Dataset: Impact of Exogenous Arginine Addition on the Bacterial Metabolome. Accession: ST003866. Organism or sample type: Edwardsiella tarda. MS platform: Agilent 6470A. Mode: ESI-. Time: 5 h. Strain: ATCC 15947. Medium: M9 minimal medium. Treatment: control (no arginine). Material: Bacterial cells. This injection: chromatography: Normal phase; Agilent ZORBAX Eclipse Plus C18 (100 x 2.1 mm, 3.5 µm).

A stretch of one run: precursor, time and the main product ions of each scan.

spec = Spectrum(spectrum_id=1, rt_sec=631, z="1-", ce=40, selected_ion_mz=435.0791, mz=[78.9578,110.9840,167.0105,185.0210,267.2334,267.2597,268.2359], ab=[90,67,88,24,999,17,18])

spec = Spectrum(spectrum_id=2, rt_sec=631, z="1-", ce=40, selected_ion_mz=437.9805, mz=[78.9578,80.9622,110.9839,112.9884,167.0104,168.0139,169.0148,185.0214,186.0242,187.0256,267.2328,268.2363,269.1691,269.2391,270.2423], ab=[183,31,100,24,101,40,41,26,12,15,516,545,11,999,80])

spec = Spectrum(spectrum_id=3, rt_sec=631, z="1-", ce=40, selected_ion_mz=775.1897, mz=[78.9578,108.8954,110.9838,112.9843,167.0105,180.9719,185.0208,208.1021,224.2397,234.9984,248.9598,267.2329,268.0760,283.8811,310.3721,335.2240,353.0041,435.2518,457.2339,503.2392,571.2261,593.2122], ab=[75,34,63,562,143,84,35,33,34,31,69,999,33,32,34,53,40,272,38,432,73,45])

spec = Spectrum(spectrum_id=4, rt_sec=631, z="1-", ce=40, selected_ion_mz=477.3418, mz=[69.0463,78.9577,96.0204,152.9955,218.7557,218.7766,253.2151,267.2341,281.2452], ab=[171,455,195,268,999,382,223,357,197])

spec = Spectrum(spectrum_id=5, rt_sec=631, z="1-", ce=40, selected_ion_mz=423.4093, mz=[78.9578,110.9839,167.0104,185.0211,255.2329,255.2974,256.2359], ab=[91,71,95,23,999,13,51])

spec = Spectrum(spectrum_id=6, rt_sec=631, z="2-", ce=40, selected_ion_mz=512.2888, mz=[78.9577,84.1492,102.9556,104.9522,152.9949,210.5346,218.0697,218.1050,218.1371,218.6392,218.6604,226.1957,267.2326,268.2358,316.0841,345.9831,512.2889,562.9505,578.9926,603.3480,757.3496,873.1276], ab=[83,31,48,71,328,31,82,148,43,89,72,31,999,107,29,28,246,34,29,62,96,32])

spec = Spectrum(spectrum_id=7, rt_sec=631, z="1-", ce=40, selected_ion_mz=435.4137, mz=[78.9578,110.9840,167.0105,185.0213,217.7528,267.2331,268.2362], ab=[85,66,89,26,25,999,57])

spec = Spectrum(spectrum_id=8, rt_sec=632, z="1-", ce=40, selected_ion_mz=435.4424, mz=[78.9578,110.9840,167.0105,185.0210,267.2335,267.3048,268.2361], ab=[85,65,88,24,999,10,63])

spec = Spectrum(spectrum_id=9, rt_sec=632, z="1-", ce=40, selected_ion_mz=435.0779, mz=[78.9577,110.9840,167.0105,185.0212,267.1652,267.2330,268.2356], ab=[63,55,85,24,10,999,27])

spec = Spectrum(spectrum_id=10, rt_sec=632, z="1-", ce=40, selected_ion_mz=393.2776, mz=[52.0003,78.9578,115.9189,130.9419,177.0550,214.2747,218.0870,225.1858,352.9977,372.9900], ab=[82,96,99,101,92,79,999,530,99,93])

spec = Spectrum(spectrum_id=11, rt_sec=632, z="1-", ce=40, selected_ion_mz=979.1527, mz=[78.9579,81.9456,88.9199,112.9843,152.9958,167.0112,180.9721,190.9644,248.9608,267.2325,316.9489,367.9858,384.9380,435.2529,446.9233,503.2419,514.9164,639.2212,662.5677], ab=[286,69,66,999,171,157,95,59,287,932,138,64,75,192,139,167,98,163,73])

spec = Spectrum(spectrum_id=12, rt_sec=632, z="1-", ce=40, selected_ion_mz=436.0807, mz=[78.9578,110.9840,167.0105,168.0143,185.0214,267.1640,267.2331,268.2364], ab=[163,119,128,13,35,12,999,677])

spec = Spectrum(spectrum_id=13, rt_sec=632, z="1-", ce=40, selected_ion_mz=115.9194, mz=[99.9245,100.9247,115.9196], ab=[277,15,999])

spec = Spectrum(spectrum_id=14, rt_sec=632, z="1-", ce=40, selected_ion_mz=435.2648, mz=[78.9577,110.9839,167.0105,185.0216,218.2318,267.2330,268.2358], ab=[82,64,86,20,25,999,30])

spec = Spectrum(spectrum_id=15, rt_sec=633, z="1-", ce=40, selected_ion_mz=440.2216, mz=[99.9245,100.9249,115.9198,116.9275,155.9509,218.7583,218.7791,283.2645,440.2231], ab=[999,28,134,49,395,119,49,116,839])

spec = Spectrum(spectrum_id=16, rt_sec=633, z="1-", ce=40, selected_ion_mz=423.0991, mz=[78.9578,110.9840,167.0105,185.0212,255.2330,256.2363], ab=[91,68,103,23,999,26])

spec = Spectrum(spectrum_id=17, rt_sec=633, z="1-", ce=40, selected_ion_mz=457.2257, mz=[71.0127,78.9577,99.9243,100.9323,110.9835,115.9194,116.9272,161.8080,167.0099,172.9541,224.7776,224.7998,271.7744,308.8508,336.8897,457.2293], ab=[61,192,357,221,66,999,682,55,291,589,95,59,59,59,64,351])

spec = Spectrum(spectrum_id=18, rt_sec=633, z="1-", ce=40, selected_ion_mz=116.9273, mz=[99.9245,100.9246,101.9229,116.9277], ab=[184,47,5,999])

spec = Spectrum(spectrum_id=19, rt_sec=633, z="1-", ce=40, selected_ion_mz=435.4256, mz=[78.9578,110.9840,167.0105,185.0210,267.2331,267.3204,268.2360], ab=[80,63,84,21,999,10,59])

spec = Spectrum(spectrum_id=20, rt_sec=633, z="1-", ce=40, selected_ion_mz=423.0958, mz=[78.9578,110.9840,167.0104,185.0211,218.7508,255.2329,255.2986,256.2353], ab=[91,81,93,23,20,999,12,19])

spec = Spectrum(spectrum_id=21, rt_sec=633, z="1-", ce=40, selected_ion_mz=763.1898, mz=[67.0594,78.9577,112.9843,162.1664,167.0102,180.1148,224.7984,234.9971,255.2325,395.0030,423.2513,491.2362,671.2198], ab=[87,165,545,70,157,83,105,91,999,75,226,396,83])

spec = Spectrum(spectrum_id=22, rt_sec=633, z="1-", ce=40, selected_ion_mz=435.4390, mz=[78.9578,110.9840,167.0105,185.0213,220.1310,267.2331,267.3022,268.2361], ab=[79,68,88,25,10,999,12,43])

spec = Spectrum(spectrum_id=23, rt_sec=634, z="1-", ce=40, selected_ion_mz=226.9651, mz=[52.0240,56.9516,70.9977,86.9923,92.9943,102.9874,114.9874,130.9824,142.9912,158.9774,162.9972,178.9921,206.9870], ab=[64,67,73,143,132,139,181,905,227,999,148,110,73])

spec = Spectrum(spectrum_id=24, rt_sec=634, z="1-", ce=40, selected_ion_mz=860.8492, mz=[78.9577,91.0169,112.9843,115.9198,130.9433,172.1000,172.1304,180.9724,218.8839,218.9099,234.0417,248.9604,267.2330,316.9468,384.9348,423.2491,424.2527,435.2556,436.2577,452.9259,695.8649,747.6397], ab=[50,47,999,45,44,47,46,96,77,313,43,207,157,358,270,69,73,57,57,132,49,48])

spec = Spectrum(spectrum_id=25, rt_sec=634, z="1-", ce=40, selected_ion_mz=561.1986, mz=[78.9580,100.8665,100.9514,102.9558,116.9274,152.9945,167.0103,218.0413,218.0667,221.0827,255.2330,256.2375,257.2394,267.2324,271.9655,296.2683,425.2586,435.2485,493.2060], ab=[307,99,100,166,103,130,133,125,999,103,197,198,164,966,108,122,329,168,637])

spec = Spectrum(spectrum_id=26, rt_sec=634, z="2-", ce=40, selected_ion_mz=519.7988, mz=[78.9578,110.9835,112.9843,152.9945,164.9256,167.0101,180.9724,218.0354,248.9596,253.2178,254.2202,255.2325,267.2328,268.2360,281.2474,283.2531,316.9482,387.1626,435.2513,451.2695,452.2784,519.7997], ab=[442,70,676,319,70,222,79,135,323,84,97,123,999,115,178,68,201,152,73,161,82,83])

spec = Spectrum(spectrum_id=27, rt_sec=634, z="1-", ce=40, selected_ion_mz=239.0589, mz=[56.0364,74.9893,75.8760,91.0208,93.0001,102.9555,112.8571,112.9843,149.0086,154.9904,190.9915,206.9972,218.7519,218.7736,218.8035,218.9848,223.0278,224.0276], ab=[12,57,12,76,13,379,12,31,25,12,21,21,50,36,12,16,999,66])

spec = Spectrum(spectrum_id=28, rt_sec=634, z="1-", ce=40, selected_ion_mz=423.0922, mz=[78.9578,110.9840,167.0105,185.0209,255.1672,255.2330,256.2349], ab=[95,70,99,21,11,999,19])

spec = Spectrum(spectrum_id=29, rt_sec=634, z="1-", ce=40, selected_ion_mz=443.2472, mz=[102.9555,112.9842,170.9435,217.9865,238.9309,359.1536,360.1535,423.8301,427.2151,443.2464], ab=[756,182,97,378,262,999,73,40,443,172])

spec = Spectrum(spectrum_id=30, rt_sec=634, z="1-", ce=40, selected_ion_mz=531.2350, mz=[78.9578,86.0494,86.0819,110.9837,112.9836,146.9377,151.9601,152.9953,165.8592,217.8608,227.2014,267.2324,338.1939,395.2219,463.2518,464.2772], ab=[124,43,50,75,47,73,45,66,52,574,418,999,50,182,274,98])

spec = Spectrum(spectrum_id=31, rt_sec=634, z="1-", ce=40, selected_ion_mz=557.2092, mz=[64.9521,70.9006,78.9577,110.9748,110.9842,136.0345,148.9558,152.9950,158.0517,174.9335,253.2171,284.9304,328.7863,384.9661,400.1145,408.7896,421.2352,486.7985,489.2230], ab=[109,92,193,394,79,90,275,207,96,119,999,148,100,97,100,119,601,98,147])

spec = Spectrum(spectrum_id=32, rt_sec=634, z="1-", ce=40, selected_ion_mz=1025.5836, mz=[78.9578,96.9685,100.9910,112.9843,152.9947,221.0303,224.7851,267.2330,268.2346,279.9673,515.4203,560.2999,843.8030,1025.5848], ab=[699,60,32,62,999,27,43,597,32,30,30,344,39,334])

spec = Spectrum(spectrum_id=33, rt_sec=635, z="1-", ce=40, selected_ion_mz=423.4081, mz=[78.9578,110.9840,167.0104,185.0213,255.2330,256.2359], ab=[98,73,93,22,999,39])

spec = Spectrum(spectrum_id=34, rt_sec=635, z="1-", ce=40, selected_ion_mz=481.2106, mz=[70.8830,78.9576,110.9839,126.0222,152.9944,167.0107,227.0331,253.2168,254.2200,255.2046,255.2326,348.0585,423.2533], ab=[27,199,43,28,232,44,52,999,35,45,540,29,190])

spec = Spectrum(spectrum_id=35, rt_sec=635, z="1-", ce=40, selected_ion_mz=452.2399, mz=[51.0429,57.9981,78.9578,96.8962,112.9843,113.0066,140.0104,152.9954,165.0949,180.9721,196.0376,224.7995,227.2011,248.9600,255.2328,256.2367,282.2537,296.1852,316.9486,344.7745,432.0899], ab=[14,13,85,13,999,14,14,44,14,149,22,14,116,350,340,17,26,13,38,15,12])

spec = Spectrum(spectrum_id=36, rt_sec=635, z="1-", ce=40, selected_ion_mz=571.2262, mz=[78.9578,110.9840,112.9843,167.0104,185.0214,217.8354,217.8623,267.2328,268.2362,435.2513,436.2552,503.2381,504.2478], ab=[92,63,44,98,25,34,27,999,38,509,26,231,12])

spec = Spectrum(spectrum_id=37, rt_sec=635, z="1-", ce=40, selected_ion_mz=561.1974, mz=[78.9578,102.9554,112.9845,114.1319,116.9276,152.9950,167.0108,239.2659,255.2322,257.2398,267.2331,296.2680,425.2587,435.2511,493.2099,493.3147,524.4086], ab=[409,117,125,99,132,237,150,113,261,138,999,168,204,170,492,116,114])

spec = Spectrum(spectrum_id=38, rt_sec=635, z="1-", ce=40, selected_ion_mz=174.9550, mz=[100.9246,102.9702,116.9193,116.9273,117.9274,118.9650,132.9807,146.9320,146.9601,154.9917,160.9755,174.9552], ab=[14,17,13,22,12,344,16,16,999,11,64,144])

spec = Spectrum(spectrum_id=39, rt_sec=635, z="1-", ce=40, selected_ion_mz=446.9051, mz=[78.9580,118.9652,139.1326,146.9601,167.0117,174.9552,218.1064,242.9430,279.2339,310.9319], ab=[85,59,34,535,43,999,37,447,55,36])

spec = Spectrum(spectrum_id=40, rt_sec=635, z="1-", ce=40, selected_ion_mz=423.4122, mz=[78.9578,110.9840,167.0104,185.0211,255.2329,255.2958,256.2364], ab=[102,78,101,25,999,11,40])

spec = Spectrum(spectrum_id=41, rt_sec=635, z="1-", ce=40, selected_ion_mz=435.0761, mz=[78.9578,110.9840,167.0106,185.0209,267.1631,267.2330,268.2356], ab=[81,60,78,24,12,999,13])

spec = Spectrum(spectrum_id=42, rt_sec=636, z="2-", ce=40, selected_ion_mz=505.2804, mz=[78.9578,110.9842,152.9948,164.9266,167.0105,169.0149,218.1172,218.1546,224.7864,253.2167,267.2328,267.2653,268.2364,269.2069,269.2390,435.2526,436.2572,437.2577,505.2780,589.3250,743.3358,757.3512], ab=[201,68,322,43,79,32,62,74,52,511,999,50,405,34,655,67,36,775,148,39,58,48])

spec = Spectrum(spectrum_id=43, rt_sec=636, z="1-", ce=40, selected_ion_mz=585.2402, mz=[58.0149,78.9579,167.0115,174.9552,281.2482,282.2515,449.2663,517.2479], ab=[37,76,40,39,999,38,420,162])

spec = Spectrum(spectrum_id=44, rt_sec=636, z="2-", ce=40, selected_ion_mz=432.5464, mz=[78.9577,110.9841,129.0120,210.3564,218.6276,326.0399,539.7380,660.1542,812.5915], ab=[178,293,98,106,999,133,106,130,114])

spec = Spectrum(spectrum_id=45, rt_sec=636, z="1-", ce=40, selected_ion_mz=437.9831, mz=[78.9578,80.9618,110.9839,111.9874,112.9880,152.9946,167.0103,168.0140,169.0151,185.0209,186.0240,187.0247,267.2327,268.2361,269.2392,270.2140,270.2424], ab=[172,44,112,14,24,13,102,41,49,30,14,21,531,536,999,13,90])

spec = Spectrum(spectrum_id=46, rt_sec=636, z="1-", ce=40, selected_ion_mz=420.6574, mz=[78.9578,110.9839,152.9946,167.0105,185.0213,253.2171,253.2814], ab=[110,56,86,51,25,999,14])

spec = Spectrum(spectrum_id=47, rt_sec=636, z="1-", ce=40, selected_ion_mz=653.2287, mz=[78.9579,112.9845,150.0875,281.2480,386.4287,449.2700,517.2562,529.0690,556.5492], ab=[105,195,64,999,75,457,222,76,69])

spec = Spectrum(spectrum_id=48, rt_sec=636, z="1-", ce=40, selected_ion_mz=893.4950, mz=[78.9576,110.9840,112.9842,130.1040,167.0106,218.2062,218.2319,267.2326,267.2651,268.2361,309.2898,309.3303,364.2794,435.2517,442.1586,893.4945], ab=[115,80,110,30,93,234,70,999,42,39,30,30,33,662,33,93])

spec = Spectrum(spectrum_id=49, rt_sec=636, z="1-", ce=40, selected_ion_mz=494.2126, mz=[78.9578,112.9846,152.9948,154.9732,218.1774,218.2046,250.7507,255.2329,256.2367,267.2324,268.2356,290.9476,297.2742,426.2612,436.2545,494.2179], ab=[196,259,299,90,329,246,56,101,69,999,462,130,80,118,187,123])

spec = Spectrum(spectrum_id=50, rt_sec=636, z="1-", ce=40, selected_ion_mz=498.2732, mz=[78.9581,152.9951,218.1718,218.2118,224.7886,253.2177,267.2351,268.2367], ab=[273,689,905,387,320,999,310,285])

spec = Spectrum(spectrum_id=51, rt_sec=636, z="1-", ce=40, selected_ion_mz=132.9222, mz=[99.9247,100.9324,115.9195,115.9401,116.9196,117.9173,132.9222], ab=[14,51,999,14,111,62,102])

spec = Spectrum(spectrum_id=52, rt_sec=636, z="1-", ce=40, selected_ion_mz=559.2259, mz=[78.9578,110.0300,110.9838,112.9843,152.9946,167.0105,185.0215,221.2318,255.2016,255.2327,256.2357,423.2516,424.2559,491.2383], ab=[113,11,77,58,25,113,27,44,16,999,27,532,21,235])

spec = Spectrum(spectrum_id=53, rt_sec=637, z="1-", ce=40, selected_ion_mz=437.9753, mz=[78.9578,80.9619,110.9840,111.9878,112.9881,167.0105,168.0134,169.0149,185.0205,186.0235,187.0247,267.2328,267.2811,268.2361,269.2393,269.2755,270.2425], ab=[159,27,105,11,33,86,39,44,17,12,13,530,12,513,999,16,93])

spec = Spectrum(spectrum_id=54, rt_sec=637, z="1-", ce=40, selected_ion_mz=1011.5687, mz=[78.9577,96.9684,152.9947,237.9178,253.2164,267.2326,546.2827,560.3007,718.5098,815.3813,951.8146,1011.5597], ab=[740,107,999,36,302,339,104,153,40,41,40,226])

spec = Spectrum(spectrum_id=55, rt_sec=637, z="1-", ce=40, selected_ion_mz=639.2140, mz=[78.9578,110.0148,110.9838,112.9843,137.0009,167.0103,185.0207,218.1907,218.2161,234.9983,249.2610,267.2071,267.2328,268.2365,335.2202,435.2511,436.2571,457.2359,503.2382,504.2400,598.3609], ab=[81,11,66,155,10,118,17,22,97,22,11,18,999,38,27,445,27,18,239,16,13])

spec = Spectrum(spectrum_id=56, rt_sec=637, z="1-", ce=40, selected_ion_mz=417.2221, mz=[50.0028,102.9555,112.9845,145.0416,154.0061,263.9264,267.2365,281.2485,349.2357], ab=[141,175,728,123,129,123,138,999,775])

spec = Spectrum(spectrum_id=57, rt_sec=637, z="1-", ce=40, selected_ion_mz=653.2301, mz=[76.0658,112.9846,174.9557,281.2482,449.2674,498.2849,517.2576,551.0004], ab=[51,220,61,999,484,50,190,58])

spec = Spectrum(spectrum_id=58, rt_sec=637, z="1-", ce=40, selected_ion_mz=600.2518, mz=[75.9592,78.9578,102.9804,123.0862,139.9803,152.9950,178.0241,264.9137,267.2326,268.2347,279.2321,323.3117,392.2708,464.2758,465.4022,519.0037,532.2645], ab=[82,206,78,91,83,226,109,88,999,88,187,100,84,566,102,105,146])

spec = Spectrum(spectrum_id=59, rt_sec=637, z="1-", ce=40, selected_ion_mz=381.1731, mz=[53.9508,78.9577,96.0837,99.9245,115.9195,116.9275,149.0959,152.9948,219.8473,264.2530,357.6666,381.1698], ab=[66,556,78,555,335,754,82,999,464,68,70,886])

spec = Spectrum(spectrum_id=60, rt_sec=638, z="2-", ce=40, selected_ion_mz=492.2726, mz=[78.9577,110.9840,140.0105,152.9947,167.0103,196.0375,218.2152,218.5254,218.5496,227.2010,228.2045,255.2327,256.2361,267.2327,268.2363,295.2639,423.2519,424.2541,425.2560,492.2675,717.3131,757.3433], ab=[285,98,40,362,109,85,29,51,51,636,29,345,999,765,45,571,35,869,32,190,73,53])

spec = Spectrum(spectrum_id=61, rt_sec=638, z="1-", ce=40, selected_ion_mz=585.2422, mz=[78.9578,110.9835,112.9842,167.0103,185.0209,221.1251,221.1512,245.7620,281.2216,281.2482,282.2510,449.2668,517.2542], ab=[49,30,28,21,43,66,40,26,16,999,43,415,189])

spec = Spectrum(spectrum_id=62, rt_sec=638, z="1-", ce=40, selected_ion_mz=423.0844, mz=[78.9577,110.9840,167.0105,185.0214,255.1675,255.2329,256.2346], ab=[93,73,99,23,13,999,17])

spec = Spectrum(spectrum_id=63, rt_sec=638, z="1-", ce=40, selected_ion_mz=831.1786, mz=[78.9575,88.0074,101.9053,111.1524,112.9842,167.0096,224.7759,224.7979,248.9615,255.2336,267.2332,278.7860,353.0841,387.7943,423.2508,491.2400,670.0403,825.3491], ab=[173,124,134,120,999,210,217,187,247,701,130,135,153,165,290,445,142,144])
